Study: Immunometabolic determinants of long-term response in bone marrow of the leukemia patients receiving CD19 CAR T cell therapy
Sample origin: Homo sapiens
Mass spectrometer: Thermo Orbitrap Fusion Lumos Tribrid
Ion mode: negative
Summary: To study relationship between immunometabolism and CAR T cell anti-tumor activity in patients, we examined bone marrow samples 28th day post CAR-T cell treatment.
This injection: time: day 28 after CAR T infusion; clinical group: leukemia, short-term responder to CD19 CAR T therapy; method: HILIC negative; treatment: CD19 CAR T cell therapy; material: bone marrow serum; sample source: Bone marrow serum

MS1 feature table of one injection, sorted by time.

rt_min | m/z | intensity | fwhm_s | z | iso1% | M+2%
9.09 | 186.1248 | 4.3e5 | 4 | - | - | -
9.10 | 351.0564 | 6.9e5 | 3 | 1 | 15 | -
9.10 | 103.0400 | 4.5e5 | 107 | 1 | 6 | -
9.10 | 348.0014 | 3.3e5 | 4 | - | - | -
9.10 | 155.0017 | 2.1e5 | 3 | - | - | -
9.10 | 117.0557 | 1.1e5 | 334 | - | - | -
9.11 | 171.9635 | 9.3e4 | 21 | - | - | -
9.12 | 343.9699 | 1.4e6 | 8 | - | - | -
9.12 | 344.0337 | 6.6e5 | 18 | - | - | -
9.12 | 343.9484 | 3.4e5 | 9 | - | - | -
9.12 | 344.0476 | 3.3e5 | 3 | - | - | -
9.12 | 147.0299 | 1.7e5 | 18 | - | - | -
9.12 | 351.9964 | 1.5e5 | 3 | - | - | -
9.12 | 786.9757 | 1.0e5 | 9 | - | - | -
9.12 | 152.8865 | 7.7e4 | 8 | - | - | -
9.13 | 172.1092 | 2.3e5 | 4 | - | - | -
9.13 | 178.2959 | 1.7e5 | 3 | - | - | -
9.13 | 143.0713 | 1.1e5 | 156 | - | - | -
9.13 | 337.2404 | 9.2e4 | 7 | - | - | -
9.14 | 166.9751 | 1.5e5 | 4 | - | - | -
9.14 | 303.0841 | 1.3e5 | 4 | - | - | -
9.14 | 98.0247 | 9.4e4 | 24 | - | - | -
9.14 | 601.1403 | 9.4e4 | 3 | - | - | -
9.15 | 383.1196 | 5.6e5 | 4 | 1 | 20 | -
9.15 | 563.1834 | 4.3e5 | 4 | - | - | -
9.15 | 503.1624 | 4.2e5 | 4 | 1 | 27 | -
9.15 | 221.0667 | 3.0e5 | 4 | - | - | -
9.15 | 341.1096 | 2.5e5 | 4 | - | - | -
9.15 | 425.1300 | 1.3e5 | 4 | - | - | -
9.15 | 179.0561 | 1.3e5 | 5 | - | - | -
9.16 | 145.0507 | 9.6e4 | 10 | - | - | -
9.16 | 159.1140 | 9.2e4 | 4 | - | - | -
9.17 | 293.1761 | 6.2e5 | 7 | 1 | 19 | -
9.17 | 171.0412 | 2.7e5 | 2 | - | - | -
9.17 | 129.0557 | 2.5e5 | 5 | - | - | -
9.17 | 155.0017 | 2.2e5 | 5 | - | - | -
9.17 | 271.0573 | 2.1e5 | 2 | - | - | -
9.17 | 461.9651 | 1.6e5 | 11 | - | - | -
9.17 | 289.0675 | 1.5e5 | 2 | - | - | -
9.17 | 309.1703 | 1.1e5 | 5 | - | - | -
9.17 | 221.1548 | 1.0e5 | 8 | - | - | -
9.17 | 242.1764 | 8.5e4 | 7 | - | - | -
9.18 | 274.1045 | 1.0e6 | 2 | - | - | -
9.18 | 425.9979 | 1.3e5 | 12 | - | - | -
9.18 | 245.9838 | 9.1e4 | 9 | - | - | -
9.19 | 236.1056 | 1.3e5 | 8 | - | - | -
9.19 | 710.9809 | 1.0e5 | 11 | - | - | -
9.20 | 233.0779 | 1.9e5 | 4 | - | - | -
9.22 | 119.0349 | 4.4e5 | 16 | - | - | -
9.22 | 203.0673 | 3.0e5 | 2 | - | - | -
9.23 | 184.9415 | 9.7e4 | 12 | - | - | -
9.23 | 183.9940 | 8.6e4 | 19 | - | - | -
9.23 | 168.9707 | 7.0e4 | 11 | - | - | -
9.24 | 350.9493 | 1.3e5 | 8 | - | - | -
9.24 | 123.9464 | 1.3e5 | 12 | - | - | -
9.24 | 257.0189 | 1.1e5 | 6 | - | - | -
9.24 | 255.0069 | 8.9e4 | 18 | - | - | -
9.24 | 156.9829 | 8.7e4 | 17 | - | - | -
9.24 | 274.0253 | 7.5e4 | 14 | - | - | -
9.25 | 227.9839 | 5.8e5 | 18 | - | - | -
9.25 | 200.9729 | 2.0e5 | 13 | - | - | -
9.25 | 104.9280 | 1.9e5 | 13 | - | - | -
9.25 | 280.0432 | 1.7e5 | 2 | - | - | -
9.25 | 343.1197 | 1.6e5 | 10 | - | - | -
9.25 | 687.0027 | 1.4e5 | 12 | - | - | -
9.25 | 244.0153 | 1.4e5 | 6 | - | - | -
9.25 | 337.2459 | 1.4e5 | 15 | - | - | -
9.25 | 245.9709 | 8.3e4 | 12 | - | - | -
9.26 | 688.9981 | 8.6e5 | 13 | 1 | 31 | 9
9.26 | 114.9330 | 6.1e5 | 3 | - | - | -
9.26 | 86.0003 | 5.7e5 | 19 | - | - | -
9.26 | 298.0099 | 4.6e5 | 18 | - | - | -
9.26 | 245.9945 | 2.9e5 | 11 | - | - | -
9.26 | 344.9717 | 2.8e5 | 6 | - | - | -
9.26 | 232.9754 | 1.9e5 | 11 | - | - | -
9.26 | 331.9954 | 1.5e5 | 7 | - | - | -
9.26 | 158.9624 | 1.3e5 | 12 | - | - | -
9.26 | 86.1245 | 1.1e5 | 14 | - | - | -
9.26 | 152.8882 | 1.1e5 | 6 | - | - | -
9.26 | 350.9973 | 1.0e5 | 5 | - | - | -
9.26 | 113.9366 | 1.0e5 | 3 | - | - | -
9.26 | 156.0779 | 8.3e4 | 4 | - | - | -
9.26 | 241.9993 | 7.9e4 | 11 | - | - | -
9.27 | 256.0152 | 1.1e6 | 18 | - | - | -
9.27 | 226.9761 | 7.1e5 | 18 | - | - | -
9.27 | 114.0275 | 5.6e5 | 3 | - | - | -
9.27 | 85.9986 | 4.6e5 | 19 | - | - | -
9.27 | 103.9202 | 2.9e5 | 18 | - | - | -
9.27 | 259.0224 | 2.8e5 | 3 | - | - | -
9.27 | 185.9493 | 2.2e5 | 14 | - | - | -
9.27 | 212.0253 | 2.1e5 | 8 | - | - | -
9.27 | 203.9600 | 1.7e5 | 16 | - | - | -
9.27 | 86.2507 | 1.1e5 | 18 | - | - | -
9.27 | 86.2492 | 9.7e4 | 18 | - | - | -
9.27 | 254.0201 | 9.3e4 | 8 | - | - | -
9.27 | 141.9596 | 9.1e4 | 12 | - | - | -
9.27 | 236.0238 | 8.9e4 | 2 | - | - | -
9.27 | 271.9858 | 8.1e4 | 3 | - | - | -
9.27 | 240.9917 | 8.0e4 | 11 | - | - | -
9.28 | 320.0626 | 4.5e5 | 2 | - | - | -
9.28 | 302.0517 | 3.5e5 | 2 | - | - | -
9.28 | 288.0047 | 1.4e5 | 18 | - | - | -
9.29 | 343.9629 | 6.3e5 | 6 | - | - | -
9.29 | 178.2962 | 2.3e5 | 4 | - | - | -
9.29 | 112.0148 | 2.0e5 | 4 | - | - | -
9.29 | 463.9445 | 1.6e5 | 3 | - | - | -
9.29 | 350.9553 | 9.3e4 | 8 | - | - | -
9.29 | 89.0212 | 8.0e4 | 6 | - | - | -
9.29 | 151.0550 | 7.3e4 | 5 | - | - | -
9.30 | 194.0386 | 8.8e5 | 5 | 1 | 16 | -
9.30 | 133.0142 | 6.6e5 | 4 | - | - | -
9.30 | 173.0091 | 2.0e5 | 4 | - | - | -
9.30 | 177.0343 | 1.6e5 | 5 | - | - | -
9.30 | 196.9762 | 1.4e5 | 2 | - | - | -
9.30 | 176.0281 | 1.0e5 | 5 | - | - | -
9.31 | 196.9232 | 1.1e6 | 2 | - | - | -
9.31 | 111.0087 | 9.2e5 | 4 | - | - | -
9.31 | 114.0276 | 7.9e5 | 3 | - | - | -
9.31 | 113.0213 | 6.6e5 | 5 | - | - | -
9.31 | 174.9375 | 5.1e5 | 2 | - | - | -
9.31 | 348.9981 | 4.3e5 | 9 | - | - | -
9.31 | 441.9625 | 3.6e5 | 3 | - | - | -
9.31 | 97.9594 | 3.5e5 | 2 | - | - | -
9.31 | 79.9573 | 3.3e5 | 2 | - | - | -
9.31 | 98.9643 | 3.1e5 | 2 | - | - | -
9.31 | 112.0150 | 2.3e5 | 2 | - | - | -
9.31 | 216.9094 | 2.0e5 | 2 | - | - | -
9.31 | 209.0302 | 1.5e5 | 5 | - | - | -
9.31 | 132.0382 | 7.0e4 | 5 | - | - | -
9.32 | 411.0206 | 6.9e5 | 3 | - | - | -
9.32 | 215.0672 | 1.8e5 | 5 | - | - | -
9.32 | 413.0187 | 1.2e5 | 5 | - | - | -
9.33 | 157.0870 | 1.5e5 | 154 | - | - | -
9.34 | 129.0557 | 2.4e5 | 72 | - | - | -
9.34 | 658.0567 | 2.3e5 | 4 | - | - | -
9.34 | 178.2986 | 2.2e5 | 5 | - | - | -
9.34 | 116.0717 | 2.0e5 | 36 | - | - | -
9.34 | 89.0268 | 1.8e5 | 36 | - | - | -
9.34 | 344.8732 | 1.4e5 | 10 | - | - | -
9.34 | 287.1099 | 1.2e5 | 3 | - | - | -
9.34 | 253.0323 | 1.2e5 | 4 | - | - | -
9.34 | 486.0073 | 1.1e5 | 5 | - | - | -
9.35 | 203.0231 | 9.3e5 | 29 | 1 | 6 | -
9.35 | 395.0435 | 4.7e5 | 2 | 1 | 29 | -
9.35 | 119.0349 | 4.0e5 | 35 | - | - | -
9.35 | 335.0354 | 4.0e5 | 4 | - | - | -
9.35 | 627.1139 | 3.1e5 | 2 | - | - | -
9.35 | 203.0295 | 1.5e5 | 29 | - | - | -
9.35 | 269.0629 | 1.4e5 | 4 | - | - | -
9.35 | 267.0470 | 1.0e5 | 3 | - | - | -
9.36 | 156.0227 | 6.1e5 | 3 | - | - | -
9.36 | 644.0949 | 1.4e5 | 2 | - | - | -
9.36 | 78.2645 | 8.3e4 | 4 | - | - | -
9.37 | 329.5321 | 1.0e6 | 2 | - | - | -
9.37 | 247.0936 | 6.7e5 | 2 | - | - | -
9.37 | 659.0690 | 5.4e5 | 2 | - | - | -
9.37 | 273.0729 | 5.4e5 | 2 | - | - | -
9.37 | 114.0276 | 3.3e5 | 3 | - | - | -
9.37 | 164.5132 | 3.3e5 | 2 | - | - | -
9.37 | 332.0270 | 3.2e5 | 2 | - | - | -
9.37 | 311.0200 | 2.7e5 | 2 | - | - | -
9.37 | 285.0406 | 1.9e5 | 2 | - | - | -
9.37 | 342.0104 | 1.7e5 | 6 | - | - | -
9.37 | 440.9804 | 1.6e5 | 4 | - | - | -
9.37 | 412.0225 | 1.6e5 | 5 | - | - | -
9.37 | 82.2591 | 1.5e5 | 2 | - | - | -
9.37 | 337.0207 | 1.4e5 | 2 | - | - | -
9.37 | 72.7720 | 1.3e5 | 2 | - | - | -
9.37 | 301.0355 | 1.2e5 | 2 | - | - | -
9.37 | 82.2575 | 1.2e5 | 2 | - | - | -
9.37 | 341.0149 | 9.4e4 | 2 | - | - | -
9.37 | 72.7708 | 9.1e4 | 3 | - | - | -
9.37 | 159.1139 | 8.7e4 | 4 | - | - | -
9.37 | 674.0346 | 8.1e4 | 2 | - | - | -
9.38 | 351.0121 | 8.3e5 | 3 | 1 | 10 | -
9.38 | 426.9987 | 7.5e5 | 2 | - | - | -
9.38 | 348.0034 | 4.7e5 | 2 | - | - | -
9.38 | 436.9783 | 4.6e5 | 5 | 1 | 41 | 34
9.38 | 340.0158 | 4.1e5 | 2 | - | - | -
9.38 | 311.1689 | 2.2e5 | 18 | 1 | 22 | -
9.38 | 325.1846 | 2.0e5 | 17 | - | - | -
9.38 | 285.9894 | 1.6e5 | 22 | - | - | -
9.38 | 461.1213 | 1.1e5 | 2 | - | - | -
9.38 | 297.1530 | 9.0e4 | 18 | - | - | -
9.38 | 223.0823 | 8.3e4 | 64 | - | - | -
9.39 | 274.1409 | 2.0e5 | 3 | - | - | -
9.39 | 339.2003 | 8.3e4 | 18 | - | - | -
9.40 | 353.0596 | 2.5e5 | 2 | - | - | -
9.40 | 247.0571 | 1.1e5 | 2 | - | - | -
9.40 | 273.0945 | 9.8e4 | 3 | - | - | -
9.40 | 289.0719 | 9.1e4 | 9 | - | - | -
9.40 | 229.0467 | 8.2e4 | 2 | - | - | -
9.40 | 303.0876 | 7.5e4 | 13 | - | - | -
9.41 | 260.1251 | 1.4e5 | 2 | - | - | -
9.42 | 175.0183 | 1.7e5 | 3 | - | - | -
9.42 | 72.9931 | 1.1e5 | 19 | - | - | -
9.43 | 120.0124 | 6.0e5 | 3 | - | - | -
9.43 | 336.9850 | 5.9e5 | 5 | 1 | 8 | 9
9.43 | 260.9984 | 4.9e5 | 5 | 1 | 6 | 8
9.43 | 321.0073 | 4.1e5 | 4 | 1 | 17 | 17
